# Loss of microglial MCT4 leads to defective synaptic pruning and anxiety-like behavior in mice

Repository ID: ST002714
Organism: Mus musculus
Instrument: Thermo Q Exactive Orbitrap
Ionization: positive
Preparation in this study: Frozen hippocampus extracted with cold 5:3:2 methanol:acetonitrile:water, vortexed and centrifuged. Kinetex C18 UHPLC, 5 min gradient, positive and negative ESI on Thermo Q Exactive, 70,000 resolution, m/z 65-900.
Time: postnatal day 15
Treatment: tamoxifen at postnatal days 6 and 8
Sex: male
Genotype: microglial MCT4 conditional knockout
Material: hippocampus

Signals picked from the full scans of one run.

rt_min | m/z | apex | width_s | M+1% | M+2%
4.14 | 275.938 | 5.5e4 | 5 | - | -
4.14 | 281.904 | 5.3e4 | 3 | - | -
4.14 | 192.022 | 4.9e4 | 4 | - | -
4.15 | 91.006 | 3.5e5 | 3 | - | -
4.15 | 96.961 | 3.4e5 | 9 | - | -
4.15 | 135.992 | 3.3e5 | 13 | - | -
4.15 | 275.889 | 9.4e4 | 10 | - | -
4.15 | 112.956 | 7.0e4 | 14 | - | -
4.15 | 199.181 | 6.5e4 | 3 | - | -
4.15 | 82.019 | 5.9e4 | 6 | - | -
4.15 | 156.976 | 5.8e4 | 5 | - | -
4.15 | 169.017 | 5.6e4 | 2 | - | -
4.15 | 192.056 | 5.4e4 | 8 | - | -
4.15 | 307.890 | 5.1e4 | 7 | - | -
4.15 | 160.966 | 5.2e4 | 12 | - | -
4.15 | 255.232 | 4.5e4 | 3 | - | -
4.16 | 167.982 | 2.0e5 | 13 | - | -
4.16 | 112.520 | 1.5e5 | 1 | - | -
4.16 | 187.004 | 6.0e4 | 16 | - | -
4.16 | 189.959 | 5.4e4 | 8 | - | -
4.16 | 83.058 | 3.1e5 | 4 | - | -
4.16 | 241.998 | 2.0e5 | 13 | - | -
4.16 | 260.924 | 1.9e5 | 10 | - | -
4.16 | 182.977 | 9.3e4 | 5 | - | -
4.16 | 211.968 | 8.5e4 | 13 | - | -
4.16 | 181.029 | 7.9e4 | 12 | - | -
4.16 | 306.892 | 6.9e4 | 3 | - | -
4.16 | 371.036 | 5.3e4 | 9 | - | -
4.16 | 187.988 | 5.1e4 | 3 | - | -
4.16 | 103.532 | 5.0e4 | 6 | - | -
4.16 | 100.051 | 4.0e4 | 4 | - | -
4.17 | 154.999 | 1.1e5 | 5 | - | -
4.17 | 117.934 | 1.0e5 | 17 | - | -
4.17 | 304.926 | 4.7e4 | 12 | - | -
4.17 | 118.032 | 4.1e4 | 3 | - | -
4.17 | 218.984 | 4.0e5 | 19 | - | -
4.18 | 204.967 | 2.5e5 | 23 | - | -
4.18 | 249.970 | 2.1e5 | 13 | - | -
4.18 | 209.970 | 1.8e5 | 10 | - | -
4.18 | 210.933 | 1.2e5 | 17 | - | -
4.18 | 126.990 | 7.5e4 | 2 | - | -
4.18 | 190.004 | 7.5e4 | 10 | - | -
4.18 | 388.844 | 7.3e4 | 10 | - | -
4.18 | 366.865 | 6.5e4 | 4 | - | -
4.18 | 317.900 | 4.9e4 | 6 | - | -
4.18 | 149.956 | 4.8e4 | 7 | - | -
4.18 | 237.938 | 4.8e4 | 3 | - | -
4.18 | 110.028 | 4.2e4 | 3 | - | -
4.18 | 188.979 | 3.8e4 | 3 | - | -
4.19 | 113.960 | 8.0e4 | 11 | - | -
4.19 | 111.522 | 2.3e5 | 8 | - | -
4.19 | 94.547 | 9.5e4 | 8 | - | -
4.19 | 230.983 | 7.3e4 | 13 | - | -
4.19 | 199.001 | 6.7e4 | 16 | - | -
4.19 | 232.961 | 4.7e4 | 15 | - | -
4.20 | 83.063 | 2.8e5 | 5 | - | -
4.20 | 83.058 | 1.8e5 | 6 | - | -
4.20 | 208.944 | 7.9e4 | 32 | - | -
4.20 | 145.930 | 5.1e4 | 16 | - | -
4.20 | 70.065 | 4.4e4 | 3 | - | -
4.20 | 227.201 | 3.6e4 | 3 | - | -
4.20 | 89.002 | 3.7e4 | 3 | - | -
4.20 | 132.066 | 3.5e4 | 3 | - | -
4.20 | 170.961 | 3.3e4 | 3 | - | -
4.21 | 91.006 | 2.9e5 | 7 | - | -
4.21 | 112.520 | 1.3e5 | 6 | - | -
4.21 | 234.943 | 5.4e4 | 16 | - | -
4.21 | 326.920 | 4.1e4 | 9 | - | -
4.21 | 143.082 | 3.8e4 | 3 | - | -
4.21 | 141.051 | 3.9e4 | 2 | - | -
4.22 | 129.091 | 3.7e4 | 3 | - | -
4.22 | 102.037 | 1.9e5 | 8 | - | -
4.22 | 167.020 | 4.8e4 | 4 | - | -
4.22 | 187.988 | 4.3e4 | 4 | - | -
4.22 | 129.959 | 4.3e4 | 4 | - | -
4.24 | 253.910 | 1.0e5 | 13 | - | -
4.24 | 449.814 | 4.6e4 | 7 | - | -
4.24 | 315.880 | 3.6e4 | 3 | - | -
4.24 | 113.960 | 8.2e4 | 9 | - | -
4.24 | 236.957 | 5.3e4 | 12 | - | -
4.24 | 281.904 | 4.8e4 | 3 | - | -
4.24 | 306.892 | 4.0e4 | 3 | - | -
4.24 | 139.999 | 3.8e4 | 2 | - | -
4.24 | 169.123 | 3.6e4 | 2 | - | -
4.25 | 250.954 | 4.6e4 | 22 | - | -
4.25 | 108.518 | 4.2e4 | 2 | - | -
4.25 | 112.986 | 3.7e4 | 3 | - | -
4.25 | 282.905 | 4.4e4 | 2 | - | -
4.25 | 127.972 | 3.8e4 | 3 | - | -
4.26 | 156.966 | 3.7e5 | 33 | - | -
4.26 | 115.964 | 3.5e5 | 8 | - | -
4.26 | 238.928 | 1.9e5 | 23 | - | -
4.26 | 83.063 | 1.9e5 | 3 | - | -
4.26 | 135.003 | 1.1e5 | 2 | - | -
4.26 | 126.990 | 9.8e4 | 5 | - | -
4.26 | 173.981 | 5.7e4 | 13 | - | -
4.26 | 258.886 | 4.4e4 | 3 | - | -
4.26 | 183.982 | 4.2e4 | 3 | - | -
4.26 | 201.976 | 4.2e4 | 4 | - | -
4.26 | 142.991 | 4.1e4 | 5 | - | -
4.26 | 217.957 | 4.1e4 | 8 | - | -
4.26 | 290.913 | 4.0e4 | 2 | - | -
4.26 | 125.972 | 3.9e4 | 4 | - | -
4.26 | 111.055 | 3.7e4 | 4 | - | -
4.26 | 326.874 | 1.1e5 | 10 | - | -
4.26 | 182.977 | 8.3e4 | 6 | - | -
4.26 | 225.915 | 6.3e4 | 19 | - | -
4.26 | 315.942 | 4.9e4 | 7 | - | -
4.26 | 99.514 | 4.6e4 | 4 | - | -
4.26 | 199.998 | 4.4e4 | 6 | - | -
4.26 | 274.901 | 4.0e4 | 5 | - | -
4.26 | 199.133 | 3.6e4 | 6 | - | -
4.26 | 118.065 | 3.6e4 | 4 | - | -
4.27 | 102.038 | 1.2e5 | 3 | - | -
4.27 | 237.939 | 3.7e4 | 9 | - | -
4.27 | 138.055 | 3.1e4 | 4 | - | -
4.29 | 211.133 | 3.5e4 | 5 | - | -
4.29 | 147.984 | 2.9e4 | 2 | - | -
4.29 | 173.117 | 2.6e4 | 2 | - | -
4.30 | 83.063 | 1.4e5 | 4 | - | -
4.30 | 126.989 | 8.4e4 | 2 | - | -
4.30 | 113.960 | 8.8e4 | 7 | - | -
4.30 | 70.065 | 3.7e4 | 20 | - | -
4.30 | 141.051 | 2.8e4 | 2 | - | -
4.30 | 106.992 | 2.8e4 | 3 | - | -
4.31 | 113.968 | 6.3e4 | 9 | - | -
4.32 | 185.154 | 5.4e4 | 2 | - | -
4.32 | 79.498 | 3.8e4 | 4 | - | -
4.32 | 157.029 | 3.5e4 | 2 | - | -
4.33 | 113.960 | 9.4e4 | 22 | - | -
4.33 | 112.520 | 9.3e4 | 4 | - | -
4.33 | 126.990 | 8.7e4 | 3 | - | -
4.33 | 182.977 | 8.3e4 | 11 | - | -
4.33 | 158.955 | 4.9e4 | 4 | - | -
4.33 | 198.977 | 4.5e4 | 18 | - | -
4.33 | 232.961 | 4.2e4 | 3 | - | -
4.33 | 163.940 | 3.9e4 | 4 | - | -
4.33 | 251.959 | 3.9e4 | 3 | - | -
4.33 | 153.033 | 3.5e4 | 2 | - | -
4.33 | 371.036 | 3.3e4 | 2 | - | -
4.33 | 111.537 | 3.2e4 | 9 | - | -
4.33 | 82.019 | 3.0e4 | 4 | - | -
4.33 | 183.985 | 6.6e4 | 8 | - | -
4.33 | 154.999 | 4.5e4 | 7 | - | -
4.33 | 183.982 | 3.7e4 | 2 | - | -
4.33 | 132.004 | 3.2e4 | 4 | - | -
4.33 | 124.051 | 2.9e4 | 3 | - | -
4.33 | 211.169 | 2.7e4 | 4 | - | -
4.34 | 112.076 | 2.6e4 | 5 | - | -
4.35 | 110.024 | 1.1e5 | 9 | - | -
4.35 | 113.968 | 5.9e4 | 9 | - | -
4.35 | 116.107 | 3.7e4 | 16 | - | -
4.35 | 227.164 | 3.3e4 | 2 | - | -
4.37 | 196.039 | 3.9e4 | 4 | - | -
4.37 | 167.006 | 3.1e4 | 5 | - | -
4.37 | 132.004 | 3.0e4 | 3 | - | -
4.37 | 89.071 | 2.7e4 | 4 | - | -
4.37 | 144.066 | 2.7e4 | 2 | - | -
4.37 | 142.087 | 2.6e4 | 3 | - | -
4.37 | 353.834 | 4.2e4 | 2 | - | -
4.37 | 106.029 | 3.5e4 | 4 | - | -
4.37 | 132.987 | 3.5e4 | 3 | - | -
4.37 | 201.973 | 3.0e4 | 8 | - | -
4.37 | 211.133 | 2.9e4 | 2 | - | -
4.37 | 162.034 | 2.8e4 | 5 | - | -
4.37 | 132.066 | 2.8e4 | 3 | - | -
4.37 | 135.117 | 2.7e4 | 2 | - | -
4.38 | 119.001 | 5.0e4 | 33 | - | -
4.38 | 127.112 | 4.0e4 | 9 | - | -
4.38 | 245.945 | 3.4e4 | 3 | - | -
4.38 | 350.892 | 2.8e4 | 2 | - | -
4.38 | 107.529 | 4.9e4 | 23 | - | -
4.38 | 141.953 | 3.0e4 | 3 | - | -
4.38 | 306.892 | 2.8e4 | 2 | - | -
4.39 | 125.082 | 2.7e4 | 3 | - | -
4.39 | 265.903 | 2.7e4 | 2 | - | -
4.39 | 188.979 | 2.9e4 | 5 | - | -
4.40 | 129.954 | 3.8e4 | 12 | - | -
4.41 | 225.987 | 3.7e4 | 2 | - | -
4.41 | 166.991 | 2.9e4 | 3 | - | -
4.41 | 159.102 | 2.6e4 | 4 | - | -
4.41 | 151.112 | 3.0e4 | 4 | - | -
4.42 | 94.547 | 3.2e4 | 4 | - | -
4.42 | 98.071 | 3.0e4 | 8 | - | -
4.42 | 187.134 | 2.9e4 | 3 | - | -
4.42 | 182.977 | 7.0e4 | 24 | - | -
4.42 | 182.978 | 6.0e4 | 3 | - | -
4.42 | 115.980 | 3.8e4 | 4 | - | -
4.42 | 109.065 | 3.7e4 | 21 | - | -
4.42 | 275.938 | 3.3e4 | 2 | - | -
4.42 | 173.980 | 3.1e4 | 9 | - | -
4.43 | 115.964 | 2.9e5 | 6 | - | -
4.43 | 112.520 | 6.4e4 | 5 | - | -
4.43 | 90.529 | 6.3e4 | 3 | - | -
4.43 | 135.970 | 4.9e4 | 32 | - | -
4.43 | 125.973 | 4.3e4 | 27 | - | -
4.43 | 217.957 | 3.5e4 | 14 | - | -
4.43 | 179.991 | 3.3e4 | 4 | - | -
4.43 | 326.920 | 3.2e4 | 4 | - | -
4.43 | 183.982 | 3.2e4 | 3 | - | -
4.43 | 112.076 | 2.5e4 | 2 | - | -
4.43 | 132.066 | 3.5e4 | 22 | - | -
4.44 | 127.972 | 3.4e4 | 5 | - | -
4.44 | 148.954 | 2.9e4 | 3 | - | -
4.44 | 87.092 | 2.8e4 | 3 | - | -
4.45 | 90.008 | 1.3e5 | 3 | - | -
4.45 | 113.968 | 7.6e4 | 8 | - | -
4.45 | 197.154 | 3.0e4 | 5 | - | -
4.45 | 237.908 | 2.4e4 | 2 | - | -
4.45 | 172.997 | 3.9e4 | 12 | - | -
4.45 | 353.834 | 3.0e4 | 4 | - | -
4.45 | 89.940 | 2.7e4 | 5 | - | -
4.46 | 404.816 | 3.7e4 | 7 | - | -
4.46 | 236.957 | 3.4e4 | 8 | - | -
4.46 | 347.817 | 3.2e4 | 2 | - | -
4.46 | 124.051 | 2.5e4 | 7 | - | -
4.46 | 97.029 | 3.5e4 | 4 | - | -
4.46 | 130.492 | 2.3e4 | 3 | - | -
4.48 | 197.118 | 2.9e4 | 9 | - | -
4.49 | 179.107 | 2.6e4 | 5 | - | -
4.49 | 90.009 | 1.1e5 | 15 | - | -
4.49 | 183.982 | 2.8e4 | 4 | - | -
4.50 | 183.986 | 7.7e4 | 3 | - | -
4.50 | 110.024 | 6.7e4 | 10 | - | -
4.50 | 98.517 | 3.5e4 | 3 | - | -
4.50 | 214.918 | 3.3e4 | 2 | - | -
4.50 | 138.055 | 3.0e4 | 6 | - | -
4.50 | 162.034 | 2.7e4 | 3 | - | -
4.50 | 149.961 | 4.0e4 | 25 | - | -
4.50 | 130.050 | 3.3e4 | 6 | - | -
4.50 | 145.086 | 2.6e4 | 4 | - | -
4.50 | 158.955 | 2.5e4 | 3 | - | -
4.50 | 144.066 | 2.5e4 | 6 | - | -
4.52 | 142.991 | 3.4e4 | 12 | - | -
4.52 | 83.038 | 3.8e4 | 21 | - | -
4.53 | 104.107 | 5.3e4 | 6 | - | -
4.53 | 100.030 | 2.7e4 | 4 | - | -
4.53 | 113.007 | 2.5e4 | 3 | - | -
4.53 | 159.966 | 8.8e4 | 3 | - | -
4.53 | 102.037 | 4.1e4 | 10 | - | -
4.53 | 113.096 | 3.3e4 | 2 | - | -
4.54 | 354.875 | 3.4e4 | 4 | - | -
4.54 | 237.908 | 3.1e4 | 10 | - | -
4.54 | 135.117 | 3.1e4 | 10 | - | -
4.54 | 187.134 | 2.7e4 | 2 | - | -
4.54 | 110.017 | 5.7e4 | 6 | - | -
4.54 | 193.123 | 2.8e4 | 6 | - | -
4.55 | 158.154 | 2.4e4 | 4 | - | -
4.56 | 201.972 | 3.3e4 | 8 | - | -
4.56 | 211.169 | 2.9e4 | 9 | - | -
4.56 | 112.520 | 2.4e4 | 2 | - | -
4.56 | 159.966 | 9.4e4 | 2 | - | -
4.56 | 141.964 | 3.6e4 | 3 | - | -
4.56 | 273.955 | 3.5e4 | 2 | - | -
4.56 | 129.959 | 3.2e4 | 4 | - | -
4.56 | 129.066 | 3.2e4 | 8 | - | -
4.56 | 213.923 | 2.8e4 | 6 | - | -
4.56 | 388.844 | 2.8e4 | 3 | - | -
4.56 | 98.071 | 2.6e4 | 5 | - | -
4.56 | 186.993 | 2.4e4 | 3 | - | -
4.57 | 111.044 | 3.0e4 | 6 | - | -
4.57 | 186.987 | 2.7e4 | 2 | - | -
4.57 | 138.991 | 2.7e4 | 4 | - | -
4.57 | 94.546 | 3.1e4 | 3 | - | -
4.58 | 122.060 | 2.9e4 | 5 | - | -
4.58 | 212.000 | 2.7e4 | 9 | - | -
4.58 | 199.001 | 2.5e4 | 3 | - | -
4.58 | 213.983 | 2.4e4 | 4 | - | -
4.59 | 141.965 | 3.5e4 | 4 | - | -
4.59 | 115.964 | 2.2e5 | 4 | - | -
4.59 | 131.979 | 2.6e4 | 2 | - | -
4.60 | 214.918 | 3.7e4 | 7 | - | -
4.61 | 107.086 | 2.6e4 | 4 | - | -
4.62 | 69.070 | 2.9e4 | 6 | - | -
4.62 | 181.951 | 2.5e4 | 5 | - | -
4.62 | 130.050 | 2.2e4 | 2 | - | -
4.62 | 187.134 | 3.8e4 | 6 | - | -
4.62 | 160.966 | 3.5e4 | 14 | - | -
4.62 | 154.942 | 3.2e4 | 14 | - | -
4.62 | 186.987 | 3.1e4 | 2 | - | -
4.62 | 90.020 | 3.1e4 | 8 | - | -
4.62 | 353.834 | 3.0e4 | 1 | - | -
4.62 | 197.117 | 2.9e4 | 3 | - | -
4.62 | 215.983 | 2.7e4 | 3 | - | -
4.63 | 183.985 | 9.1e4 | 7 | - | -
4.63 | 213.923 | 3.9e4 | 6 | - | -
4.63 | 89.071 | 3.4e4 | 2 | - | -
4.63 | 151.112 | 3.3e4 | 8 | - | -
4.63 | 142.027 | 3.3e4 | 6 | - | -
4.63 | 182.996 | 3.1e4 | 6 | - | -
4.63 | 302.897 | 2.7e4 | 4 | - | -
4.63 | 144.066 | 2.7e4 | 8 | - | -
4.63 | 74.975 | 2.5e4 | 5 | - | -
4.64 | 67.510 | 3.3e4 | 3 | - | -
4.65 | 250.147 | 2.5e4 | 3 | - | -
4.65 | 179.991 | 2.3e4 | 3 | - | -
4.66 | 100.033 | 1.9e5 | 24 | - | -
4.66 | 141.965 | 4.1e4 | 2 | - | -
4.66 | 159.976 | 3.0e4 | 8 | - | -
4.66 | 173.981 | 2.2e4 | 2 | - | -
4.66 | 131.071 | 2.2e4 | 4 | - | -
4.66 | 110.522 | 5.6e5 | 3 | - | -
4.66 | 101.509 | 4.3e4 | 42 | - | -
4.66 | 88.953 | 3.6e4 | 26 | - | -
4.67 | 142.978 | 3.4e4 | 6 | - | -
4.67 | 113.096 | 3.1e4 | 6 | - | -
4.67 | 116.107 | 3.0e4 | 4 | - | -
4.67 | 195.100 | 2.9e4 | 3 | - | -
4.67 | 195.123 | 2.4e4 | 5 | - | -
4.67 | 105.520 | 4.9e4 | 11 | - | -
4.67 | 70.065 | 2.7e4 | 4 | - | -
4.69 | 185.154 | 3.5e4 | 29 | - | -
4.69 | 290.912 | 3.3e4 | 6 | - | -
4.69 | 199.001 | 3.2e4 | 5 | - | -
4.69 | 112.520 | 2.9e4 | 4 | - | -
4.69 | 111.044 | 2.5e4 | 4 | - | -
4.69 | 167.982 | 2.5e4 | 3 | - | -
4.69 | 171.138 | 3.8e4 | 31 | - | -
4.69 | 215.983 | 3.0e4 | 1 | - | -
4.69 | 165.091 | 2.8e4 | 7 | - | -
4.69 | 136.112 | 2.4e4 | 2 | - | -
4.70 | 87.055 | 4.1e4 | 39 | - | -
4.70 | 77.001 | 2.6e4 | 3 | - | -
4.70 | 264.873 | 3.8e4 | 16 | - | -
4.70 | 69.070 | 2.9e4 | 7 | - | -
4.70 | 153.139 | 2.6e4 | 5 | - | -
4.70 | 315.942 | 2.5e4 | 2 | - | -
4.71 | 115.964 | 2.2e5 | 6 | - | -
4.71 | 115.029 | 4.1e4 | 6 | - | -
4.71 | 131.534 | 3.6e4 | 6 | - | -
4.71 | 83.086 | 3.2e4 | 9 | - | -
4.71 | 129.066 | 2.9e4 | 7 | - | -
4.71 | 179.991 | 2.5e4 | 3 | - | -
4.72 | 97.029 | 4.0e4 | 19 | - | -
4.72 | 197.154 | 3.9e4 | 22 | - | -
4.72 | 98.961 | 3.4e4 | 5 | - | -
4.72 | 339.860 | 3.1e4 | 2 | - | -
4.72 | 106.992 | 3.0e4 | 30 | - | -
4.72 | 137.060 | 2.6e4 | 4 | - | -
4.72 | 141.964 | 3.8e4 | 4 | - | -
4.72 | 98.071 | 3.2e4 | 4 | - | -
4.73 | 209.154 | 3.6e4 | 12 | - | -
4.73 | 232.961 | 3.1e4 | 3 | - | -
4.73 | 158.081 | 2.9e4 | 4 | - | -
4.73 | 356.909 | 2.9e4 | 3 | - | -
4.73 | 94.546 | 2.8e4 | 5 | - | -
4.73 | 115.964 | 2.1e5 | 1 | - | -
4.73 | 182.977 | 7.2e4 | 9 | - | -
4.73 | 372.882 | 3.7e4 | 2 | - | -
4.73 | 106.963 | 3.4e4 | 9 | - | -
4.73 | 163.965 | 3.3e4 | 18 | - | -
4.73 | 112.956 | 3.2e4 | 10 | - | -
4.73 | 326.920 | 3.1e4 | 6 | - | -
4.73 | 162.034 | 2.8e4 | 2 | - | -
4.73 | 142.991 | 2.8e4 | 4 | - | -
4.74 | 113.960 | 9.0e4 | 2 | - | -
4.74 | 183.985 | 7.9e4 | 3 | - | -
4.74 | 110.017 | 5.9e4 | 1 | - | -
4.74 | 83.517 | 4.5e4 | 9 | - | -
4.74 | 211.968 | 3.3e4 | 10 | - | -
4.74 | 215.983 | 3.2e4 | 2 | - | -
4.74 | 91.505 | 3.7e4 | 10 | - | -
4.74 | 83.038 | 3.3e4 | 3 | - | -
4.75 | 110.024 | 6.1e4 | 17 | - | -
4.75 | 83.063 | 5.1e4 | 6 | - | -
4.75 | 138.991 | 3.9e4 | 5 | - | -
4.75 | 302.897 | 3.6e4 | 11 | - | -
4.75 | 77.001 | 3.1e4 | 3 | - | -
4.75 | 122.097 | 2.7e4 | 2 | - | -
4.75 | 127.039 | 2.5e4 | 2 | - | -
4.75 | 123.044 | 2.4e4 | 2 | - | -
4.75 | 74.975 | 2.4e4 | 2 | - | -
4.76 | 125.964 | 3.1e4 | 3 | - | -
4.76 | 212.001 | 3.0e4 | 6 | - | -
4.76 | 118.050 | 2.6e4 | 3 | - | -
4.76 | 111.044 | 2.9e4 | 2 | - | -
4.76 | 79.498 | 2.7e4 | 4 | - | -
4.77 | 98.516 | 2.5e4 | 2 | - | -
4.77 | 90.008 | 9.0e4 | 4 | - | -
4.77 | 98.509 | 8.8e4 | 13 | - | -
4.77 | 108.537 | 3.2e4 | 3 | - | -
4.77 | 154.942 | 2.9e4 | 5 | - | -
4.78 | 111.024 | 3.7e4 | 18 | - | -
4.78 | 241.998 | 3.0e4 | 5 | - | -
4.79 | 250.954 | 2.7e4 | 5 | - | -
4.79 | 131.979 | 3.6e4 | 13 | - | -
4.79 | 113.096 | 2.5e4 | 3 | - | -
4.80 | 113.007 | 3.6e4 | 3 | - | -
4.80 | 122.060 | 3.1e4 | 4 | - | -
4.80 | 184.990 | 2.9e4 | 2 | - | -
4.80 | 388.844 | 2.0e4 | 2 | - | -
4.80 | 105.520 | 3.7e4 | 8 | - | -
4.80 | 124.051 | 2.8e4 | 4 | - | -
4.80 | 119.086 | 2.7e4 | 2 | - | -
4.81 | 391.284 | 3.9e4 | 34 | - | -
4.81 | 90.020 | 3.5e4 | 9 | - | -
4.81 | 159.976 | 2.9e4 | 3 | - | -
4.82 | 172.997 | 4.2e4 | 9 | - | -
4.82 | 115.028 | 3.8e4 | 2 | - | -
4.82 | 246.862 | 3.5e4 | 11 | - | -
